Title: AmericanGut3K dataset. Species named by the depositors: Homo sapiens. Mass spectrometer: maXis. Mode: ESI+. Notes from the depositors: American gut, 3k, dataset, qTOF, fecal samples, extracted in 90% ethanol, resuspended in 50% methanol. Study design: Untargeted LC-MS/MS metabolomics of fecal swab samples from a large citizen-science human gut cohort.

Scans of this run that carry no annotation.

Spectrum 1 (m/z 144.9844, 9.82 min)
mz,intensity
116.9705,48
121.9651,999
122.9685,64
129.9720,37
131.9568,37

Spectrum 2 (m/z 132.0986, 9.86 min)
mz,intensity
86.0957,999
118.0265,53
121.9663,138
132.1021,240

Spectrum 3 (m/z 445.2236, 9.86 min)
mz,intensity
165.0964,317
190.9659,190
216.9245,190
255.0835,254
295.0458,214
308.6973,174
318.1343,127
371.2312,159
399.1853,230
399.2389,611
404.9791,174
442.9982,127
443.3006,579
443.3354,999

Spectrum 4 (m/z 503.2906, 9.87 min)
mz,intensity
89.0551,74
117.0935,59
122.8558,39
165.0045,47
237.1358,37
244.8503,56
276.9762,51
343.1364,39
384.9814,37
415.2305,96
425.1724,49
438.2389,67
442.3281,46
457.2746,115
501.2888,49
501.3359,71
501.3850,61
503.2899,999

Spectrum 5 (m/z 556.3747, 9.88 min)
mz,intensity
77.0615,149
87.0421,453
190.9017,252
203.1255,258
223.0694,232
227.0347,155
233.1335,165
270.0512,160
284.8164,155
299.0639,340
355.1939,258
371.0941,232
372.1057,165
536.8689,190
538.8144,185
554.3655,577
554.4210,999
554.8507,190

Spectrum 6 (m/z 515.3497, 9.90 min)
mz,intensity
80.9483,53
93.0682,59
133.0851,66
145.1041,57
190.9000,53
191.0854,59
237.1412,55
281.8494,70
295.0694,55
305.0627,66
305.8659,88
406.0631,57
469.3090,132
477.3294,86
488.4870,59
512.3779,75
512.5053,101
515.3555,999

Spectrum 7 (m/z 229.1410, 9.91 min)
mz,intensity
80.9406,323
124.1168,353
145.9509,309
146.9538,426
148.0880,661
161.0208,397
175.0841,367
183.1139,338
184.8886,323
200.0841,250
204.1510,279
211.1288,441
226.9331,338
229.1385,999

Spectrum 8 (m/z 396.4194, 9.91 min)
mz,intensity
115.9633,103
135.9701,93
142.9644,60
193.0808,80
194.9542,83
210.1200,103
212.1155,77
228.8826,67
264.1282,107
271.9121,70
287.9542,103
340.3651,117
375.7351,70
377.3370,93
391.9685,100
394.1175,90
394.2729,60
396.4228,999

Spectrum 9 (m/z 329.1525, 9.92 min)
mz,intensity
108.9890,65
125.1308,82
158.9713,56
162.9027,63
177.0084,93
186.0359,77
211.1361,77
225.1049,75
229.1017,72
255.9058,68
267.2382,70
278.0499,47
283.1089,61
284.1499,44
293.1860,75
294.1466,51
327.3426,65
329.1535,999

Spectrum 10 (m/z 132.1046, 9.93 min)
mz,intensity
86.0957,999
87.1012,107
90.8997,42
109.9457,57
121.9692,61
132.1011,331

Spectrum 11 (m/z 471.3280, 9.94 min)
mz,intensity
80.9444,40
147.0783,43
164.9220,52
190.9043,52
209.1053,54
241.1562,44
283.1785,31
305.1070,54
346.1527,35
363.1725,32
421.2172,36
423.3263,70
427.3087,42
468.3496,36
469.1155,39
469.2199,31
469.3795,36
471.3296,999

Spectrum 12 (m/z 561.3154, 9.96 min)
mz,intensity
168.0811,93
175.1331,65
181.0825,63
227.0962,71
282.2788,80
297.2048,65
310.3100,149
457.2805,107
496.9410,90
506.9500,71
515.3247,86
526.3190,67
541.4067,78
558.2125,69
558.3771,95
559.3824,999
559.5174,231
559.5876,69

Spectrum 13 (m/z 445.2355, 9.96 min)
mz,intensity
80.9263,135
101.0697,178
107.9671,178
121.1023,265
123.1177,259
260.1668,151
277.8998,157
318.9759,135
345.2014,167
353.2313,135
371.2491,232
399.2333,216
400.2401,184
441.2350,178
442.2490,135
443.2942,556
443.3354,999
443.3889,135

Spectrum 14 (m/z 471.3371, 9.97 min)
mz,intensity
80.9425,470
82.9430,705
97.0644,666
138.9036,509
143.8605,607
154.0782,646
170.2018,588
229.0380,509
289.1451,490
300.2047,470
400.9511,588
431.3056,529
447.7903,646
464.3248,568
468.3567,568
468.5635,607
469.3152,999
469.3792,607

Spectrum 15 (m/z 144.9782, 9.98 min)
mz,intensity
103.9592,25
114.9492,34
117.0696,36
117.9906,46
121.9662,999
122.9605,36
131.9591,171

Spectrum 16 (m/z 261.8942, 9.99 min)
mz,intensity
166.0996,722
195.0923,638
206.1167,722
233.8732,472
234.8935,916
244.8923,500
246.9026,444
261.8929,999

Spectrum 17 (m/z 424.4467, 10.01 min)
mz,intensity
85.0618,156
117.0879,137
137.0994,180
159.1084,170
185.1290,128
190.9032,194
195.1210,189
223.1189,279
227.2018,265
248.9742,151
333.1044,133
358.9528,156
367.0904,128
379.3087,161
400.3808,147
405.3126,166
422.3581,175
424.4510,999

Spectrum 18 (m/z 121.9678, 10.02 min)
mz,intensity
93.0309,76
121.9661,999

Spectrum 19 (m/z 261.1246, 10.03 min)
mz,intensity
90.9760,574
123.0404,680
132.9857,595
163.0646,999
183.1344,489
213.9045,977
217.1194,701
220.1353,701
232.9060,425
236.8666,425
243.8831,467
251.9041,340

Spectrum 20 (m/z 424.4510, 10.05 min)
mz,intensity
90.9755,165
113.0607,68
133.0921,131
135.0394,81
137.0940,68
167.1703,73
190.8829,84
195.1246,79
255.0882,87
256.9613,68
287.1671,68
303.1407,76
365.0850,84
379.3512,71
391.2242,87
422.2444,81
422.3568,113
424.4539,999

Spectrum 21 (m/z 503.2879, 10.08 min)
mz,intensity
80.9460,58
226.9516,58
226.9901,42
229.1547,52
248.9836,47
333.8438,47
336.2234,44
366.9754,52
399.2419,79
425.2914,45
457.2766,108
458.2763,49
460.3610,44
461.1733,49
464.9463,49
478.7997,45
501.3433,68
503.2874,999

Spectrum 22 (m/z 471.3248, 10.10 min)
mz,intensity
90.9811,61
147.1205,67
190.9055,46
202.9901,57
219.9893,63
220.9600,52
239.0911,50
249.1464,42
268.1245,63
303.1939,50
304.8938,46
339.9657,57
355.1997,63
357.1585,77
406.3304,52
469.3214,52
469.7309,73
471.3301,999

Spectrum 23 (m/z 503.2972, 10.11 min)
mz,intensity
82.9435,165
90.9682,181
107.9671,637
136.0836,212
149.0612,260
156.0784,220
165.9213,165
243.9909,173
311.1407,173
345.1229,212
371.1689,173
377.7607,173
457.2773,999
481.9818,252
486.3410,268
501.3386,700
501.3836,220
501.4316,173

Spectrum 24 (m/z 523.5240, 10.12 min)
mz,intensity
161.0205,114
190.9027,999
203.1349,99
208.9137,192
254.2867,90
259.1303,96
268.2605,376
269.2624,90
281.2866,114
282.2828,259
285.2983,117
290.8367,131
308.8401,160
317.2041,93
330.9673,143
440.8119,93
521.4007,114
521.8503,128

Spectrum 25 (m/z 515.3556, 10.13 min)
mz,intensity
90.9763,53
165.0175,61
180.8935,85
181.1547,57
187.9340,61
231.0956,68
263.0388,90
283.0598,57
290.8276,99
409.3147,55
446.9081,72
469.3131,114
469.9188,81
487.5746,66
510.7153,64
512.4204,57
513.3904,175
515.3526,999

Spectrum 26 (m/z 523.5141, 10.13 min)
mz,intensity
80.9457,93
133.0865,264
171.0144,105
184.0785,96
190.9020,999
214.1383,140
268.2653,385
281.2873,93
282.2777,161
286.8322,112
296.3029,102
310.3054,96
363.3164,105
405.2162,96
412.7664,93
480.3371,152
521.1726,93
521.2607,161

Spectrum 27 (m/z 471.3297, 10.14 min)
mz,intensity
80.9454,56
159.9676,62
171.0622,62
190.8987,56
197.0048,56
204.1371,92
214.8954,53
216.9272,53
234.0103,51
274.1735,83
304.9875,68
312.1228,62
387.9593,62
458.1319,49
469.2135,73
469.3502,47
469.6944,49
471.3338,999

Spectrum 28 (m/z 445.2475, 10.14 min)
mz,intensity
80.9486,35
89.0570,52
197.0818,56
216.9215,43
226.9512,76
237.1105,52
270.1813,30
321.7737,35
374.0948,47
389.1289,42
399.2445,101
401.9860,28
442.9890,40
443.2513,38
443.2927,73
443.3311,221
445.2425,999

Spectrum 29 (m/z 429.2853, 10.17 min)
mz,intensity
138.1030,69
164.0678,54
190.9022,161
219.0993,58
254.9227,50
254.9881,54
270.8840,79
306.9722,63
311.2943,77
319.1930,52
384.9237,48
388.9679,60
406.9755,83
408.9767,65
427.2187,56
427.3044,999
427.4552,46
429.2861,490

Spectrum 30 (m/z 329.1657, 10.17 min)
mz,intensity
90.9762,742
109.1018,970
117.9611,771
136.9913,999
178.0448,514
210.9799,941
215.1344,799
231.0954,628
246.8814,941
254.0179,828
263.8842,485
281.9071,771
284.1623,628
327.3093,571
327.3836,457

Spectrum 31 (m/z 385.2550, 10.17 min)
mz,intensity
107.9694,160
119.0943,148
129.1073,154
151.0715,118
183.2155,171
216.9196,171
217.9277,148
253.1431,148
268.2692,213
298.0878,118
319.1523,136
327.1116,177
338.3328,195
340.2146,183
383.2068,154
383.2801,999
383.3324,242
385.2571,934

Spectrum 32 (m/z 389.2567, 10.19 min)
mz,intensity
117.9572,62
123.9408,76
177.1098,62
189.0194,55
207.1406,60
283.1463,66
301.2354,85
315.1104,55
341.1931,250
342.7722,48
366.0964,69
371.2211,57
373.3255,55
387.1967,999
387.2625,44
387.3985,82
389.2538,566

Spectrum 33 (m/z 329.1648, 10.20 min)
mz,intensity
76.9839,704
80.9444,613
98.9808,545
158.9694,727
162.9058,999
207.1225,772
219.9031,545
222.9896,500
225.0556,704
232.8723,409
235.8918,545
263.8846,681
268.2294,477
268.3081,409
278.8187,704
281.1178,477
312.3261,568
327.2198,636

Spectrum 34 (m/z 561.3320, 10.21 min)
mz,intensity
145.0862,54
150.1033,47
222.9725,52
281.2914,55
323.2342,49
327.9817,46
330.8477,46
380.1700,47
393.0067,54
393.1942,91
513.3911,72
559.1263,70
559.2937,117
559.3788,858
559.4378,54
559.5209,482
559.5728,47
561.3253,999

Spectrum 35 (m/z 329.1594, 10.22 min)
mz,intensity
80.9487,41
90.9737,33
98.9961,27
133.0665,29
158.9619,49
162.9088,33
212.8821,25
247.8778,45
259.1215,35
271.1134,40
279.9060,31
280.9062,49
283.1154,36
283.1472,61
293.2105,26
327.1848,40
327.2272,48
329.1566,999

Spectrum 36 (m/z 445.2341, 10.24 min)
mz,intensity
80.9479,63
107.0875,44
107.9649,72
118.0824,31
173.1370,45
176.1086,54
180.8770,38
221.1746,28
257.1075,37
260.8928,41
353.1534,48
374.7465,42
385.2782,45
399.2336,193
405.0029,35
409.2847,29
443.3353,292
445.2397,999

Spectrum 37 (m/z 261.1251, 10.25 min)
mz,intensity
90.9758,999
152.1103,500
175.0371,521
177.0139,521
188.1249,651
203.8873,760
228.8924,478
230.9097,521
236.9215,369
245.1446,825
259.1160,521

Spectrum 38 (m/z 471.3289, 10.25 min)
mz,intensity
87.0567,51
181.1204,68
212.2364,51
217.0778,55
226.9501,51
230.2493,51
264.2619,62
301.9305,55
302.8928,62
303.0065,53
324.3271,62
379.8798,87
386.9784,62
403.0439,53
424.8325,68
436.9650,62
468.2932,55
471.3295,999

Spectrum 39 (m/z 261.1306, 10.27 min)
mz,intensity
90.9761,36
93.0703,31
133.0116,60
163.0117,67
210.8813,105
218.8552,33
219.0036,40
231.0363,54
240.8735,35
242.0163,64
243.8863,36
245.0751,35
250.9056,31
256.8947,31
261.1321,999

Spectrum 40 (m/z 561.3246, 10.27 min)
mz,intensity
87.0432,52
90.9794,51
157.1255,66
158.1257,56
183.0616,56
216.9309,47
282.2817,68
310.3046,88
357.0272,61
363.2122,47
391.0545,46
513.3416,61
515.3262,73
536.9924,47
558.5109,88
559.3802,791
559.5157,683
561.3243,999

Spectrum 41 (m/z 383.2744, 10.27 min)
mz,intensity
80.9463,116
87.0435,308
88.0494,72
90.9763,72
107.9418,104
133.9755,97
135.0050,85
158.0194,85
216.9184,75
262.1573,104
338.3350,97
340.3579,82
341.1789,94
356.8339,113
367.2283,88
380.9037,97
381.3299,141
383.2780,999

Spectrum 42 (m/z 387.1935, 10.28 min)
mz,intensity
90.9754,37
133.0587,44
158.9830,34
162.9082,29
172.8783,27
190.8999,27
203.0829,33
217.0383,36
283.1740,35
314.9678,34
341.1907,65
342.0070,34
342.9868,27
347.0812,32
371.2105,31
385.0396,32
385.2628,255
387.1960,999

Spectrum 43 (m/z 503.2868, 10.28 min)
mz,intensity
191.8988,81
209.9478,66
225.0299,71
248.2380,102
274.1828,118
314.9897,84
321.2353,115
341.1957,73
399.2325,107
414.7819,52
436.3706,87
453.0918,52
453.2013,76
463.5452,55
485.4700,87
501.2708,66
501.3539,291
503.2822,999

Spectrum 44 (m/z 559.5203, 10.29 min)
mz,intensity
82.9493,458
87.0484,446
88.0471,717
107.9663,376
225.0652,352
258.1351,458
281.3000,352
424.9245,376
445.3767,423
515.3190,999
515.9163,458
516.3239,423
542.3931,388
556.3788,693
556.4857,446
556.8388,388
557.3536,505
557.4973,693

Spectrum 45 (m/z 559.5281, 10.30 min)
mz,intensity
87.0443,999
89.0632,476
145.0034,400
156.9465,461
175.0108,523
203.1356,538
221.1494,446
261.0769,569
298.2995,430
322.9644,446
344.9349,569
401.8713,430
515.3155,615
539.4682,523
546.4724,476
556.3641,983
556.4196,430
557.3723,661

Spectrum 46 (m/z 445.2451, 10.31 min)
mz,intensity
144.0988,46
166.0900,49
185.9825,52
190.9029,47
252.3138,40
289.1458,41
293.9633,49
371.2257,35
378.3095,32
399.2435,90
400.2241,33
401.7100,52
424.9850,44
425.3120,58
443.2608,84
443.3042,229
443.3310,367
445.2418,999

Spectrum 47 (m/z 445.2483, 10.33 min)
mz,intensity
90.9745,266
107.9666,395
190.0473,210
203.9684,258
226.0880,193
277.0879,201
277.9253,330
282.0424,226
304.3546,218
317.0139,177
339.1950,185
341.1688,234
341.2018,266
365.4463,258
371.2187,185
399.2333,999
400.2381,403
443.3227,903

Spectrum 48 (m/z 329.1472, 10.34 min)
mz,intensity
82.9457,710
99.1188,657
131.0865,500
158.9650,788
162.9148,999
184.8953,683
217.9039,972
222.8642,683
254.9096,500
256.8914,683
260.1265,552
263.8860,657
281.9442,999
283.1383,578
283.1750,710
284.7960,447
288.9731,867
327.3835,605

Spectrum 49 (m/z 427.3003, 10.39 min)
mz,intensity
90.9761,324
107.9560,93
116.9633,44
134.9985,44
148.0350,63
160.1902,60
190.9054,70
196.1730,65
257.9991,58
278.8990,65
310.3102,44
330.7733,53
339.2321,58
352.3190,60
423.9655,56
425.2450,46
425.3695,70
427.3031,999

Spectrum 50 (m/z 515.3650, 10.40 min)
mz,intensity
143.0938,737
161.0159,523
190.9027,618
208.9082,500
232.9015,666
233.1320,500
324.8203,690
349.0829,500
353.1957,690
371.1588,547
410.7359,666
427.2682,666
443.2173,547
467.3694,785
469.3224,999
476.9728,595
487.3431,761
512.2878,642

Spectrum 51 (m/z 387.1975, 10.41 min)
mz,intensity
90.9754,31
133.9743,29
158.9644,28
236.1964,36
276.8829,34
283.1480,41
283.1830,36
316.9703,31
321.1169,28
333.0197,29
339.3492,46
341.1956,122
351.9550,35
371.2335,48
384.7010,35
385.2562,200
385.2935,119
387.1984,999

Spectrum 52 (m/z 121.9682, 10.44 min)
mz,intensity
105.0729,123
121.9656,999

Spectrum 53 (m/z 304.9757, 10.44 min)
mz,intensity
80.9456,723
113.0545,964
164.9189,964
212.2400,999
214.1290,792
279.8822,620
280.8993,826
286.9747,723
302.9859,792

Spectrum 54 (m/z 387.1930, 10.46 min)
mz,intensity
80.9484,147
115.9618,129
123.1148,235
235.0920,159
304.9896,170
318.1940,153
319.9987,153
323.9687,123
333.1089,188
339.3448,118
341.1620,182
341.1935,423
352.6746,147
366.8794,147
371.2126,176
385.1527,141
385.2564,999
385.2948,523

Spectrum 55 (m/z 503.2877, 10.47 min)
mz,intensity
119.9537,32
136.0826,44
163.0363,26
167.9239,38
178.0253,32
227.0946,39
262.9963,26
339.1098,41
399.2436,53
457.2682,79
468.0362,26
478.3874,32
485.3827,23
500.8419,29
501.2382,22
501.3285,155
501.3935,36
503.2829,999

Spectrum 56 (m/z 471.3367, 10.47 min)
mz,intensity
105.0702,707
133.0598,583
175.9490,562
190.0579,458
216.9101,333
220.0645,437
239.1441,624
283.1723,583
318.9993,479
349.0017,687
409.1909,520
422.1111,458
423.3100,624
428.9901,458
449.2498,645
469.1894,999
469.2516,416

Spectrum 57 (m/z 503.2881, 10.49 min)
mz,intensity
198.0855,44
205.0812,47
357.1871,36
405.2191,40
411.2328,54
416.2308,40
423.0466,47
433.0018,45
437.2039,38
438.9619,47
444.8997,36
445.2208,40
457.2786,49
481.0069,67
483.2533,42
500.9118,44
501.3304,127
503.2810,999
